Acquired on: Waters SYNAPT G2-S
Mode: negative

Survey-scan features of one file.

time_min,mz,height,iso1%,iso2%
6.64,229.017,1.3e4,9,4
6.64,401.217,6.1e3,22,-
6.66,183.102,8.8e3,-,-
6.67,349.002,2.0e5,12,5
6.67,269.045,8.1e4,14,2
6.67,244.155,3.4e4,11,-
6.67,431.134,9.7e3,-,-
6.67,415.233,9.7e3,19,-
6.67,116.035,7.3e3,-,-
6.67,201.113,6.1e3,-,-
6.71,222.113,4.8e3,-,-
6.71,482.212,4.3e3,29,-
6.72,224.129,6.1e3,12,-
6.76,351.148,7.4e3,-,-
6.76,415.197,7.0e3,24,-
6.76,401.217,6.2e3,22,-
6.78,317.160,2.6e4,14,-
6.78,553.338,1.3e4,34,9
6.82,337.039,1.6e4,14,5
6.82,329.233,9.0e3,17,-
6.87,379.176,1.1e4,21,-
6.87,242.140,5.1e3,-,-
6.87,226.145,4.7e3,14,-
6.89,224.129,2.7e4,-,-
6.89,353.034,2.6e4,15,6
6.89,401.218,5.1e3,-,-
6.91,214.145,7.1e3,12,-
6.91,273.077,6.2e3,14,-
6.94,316.123,1.7e4,16,4
7.02,343.176,3.0e4,-,-
7.07,277.144,1.4e4,15,-
7.07,319.176,9.6e3,-,-
7.09,957.508,1.1e4,43,12
7.14,266.139,7.8e4,13,-
7.14,270.171,4.6e3,20,-
7.17,941.512,2.0e4,50,-
7.17,987.518,1.6e4,-,-
7.17,393.192,6.1e3,32,-
7.19,233.095,5.1e3,15,3
7.24,363.018,1.8e4,16,7
7.24,285.076,4.4e3,-,-
7.29,514.285,8.3e3,29,11
7.31,226.144,4.5e3,-,-
7.32,347.023,1.8e4,16,6
7.32,407.280,5.9e3,-,-
7.32,267.066,4.5e3,18,-
7.35,345.191,6.7e3,-,-
7.39,371.207,1.7e5,16,-
7.39,439.195,6.7e3,-,-
7.40,283.061,4.6e3,19,-
7.40,363.181,4.4e3,27,-
7.49,251.128,1.6e4,14,2
7.51,299.055,7.4e3,17,5
7.54,379.012,2.4e4,15,6
7.59,365.033,2.8e4,15,6
7.59,285.076,1.0e4,19,-
7.79,385.223,6.9e4,18,-
7.87,363.019,8.3e3,24,7
7.90,335.060,3.2e4,17,3
7.92,330.138,8.8e3,18,6
7.92,265.145,4.4e3,18,-
8.32,476.279,2.0e4,19,4
8.34,564.331,5.5e4,24,-
8.34,504.310,1.5e4,-,-
8.37,344.153,4.9e4,15,6
8.47,540.331,5.2e3,-,-
8.59,452.279,6.3e3,-,-
8.60,540.331,5.2e4,21,-
8.60,480.310,1.6e4,-,-
8.72,566.347,9.8e3,34,-
8.77,526.352,2.2e4,-,-
8.77,466.330,1.0e4,-,-
8.92,299.259,4.7e3,24,-
9.22,568.363,9.7e3,31,5
9.42,327.128,1.2e4,24,-
9.47,353.143,1.4e4,26,5
9.58,379.158,1.0e5,28,5
9.58,279.233,4.9e4,-,-
9.58,333.170,2.9e4,18,3
9.67,341.142,5.6e3,21,-
9.93,301.156,5.4e3,-,-
9.95,355.157,5.5e4,22,5
10.00,381.172,5.6e4,26,5
10.00,281.247,1.2e4,19,-
10.53,317.175,8.3e3,16,-
10.58,836.580,7.0e3,51,-
10.65,383.189,2.3e4,29,8
10.86,265.148,5.7e4,10,5
11.17,309.174,1.4e4,16,-
11.38,297.153,1.0e4,16,5
11.39,353.200,7.2e3,19,5
11.58,421.227,6.5e3,25,6
11.63,293.179,2.9e4,14,4
11.86,311.168,1.8e4,19,6
12.01,337.206,5.5e3,25,12
12.53,325.184,1.1e4,-,-
13.26,339.200,4.2e3,19,7
13.31,199.996,7.1e4,17,-
13.31,321.043,5.7e4,12,-
13.31,422.983,3.3e4,18,10
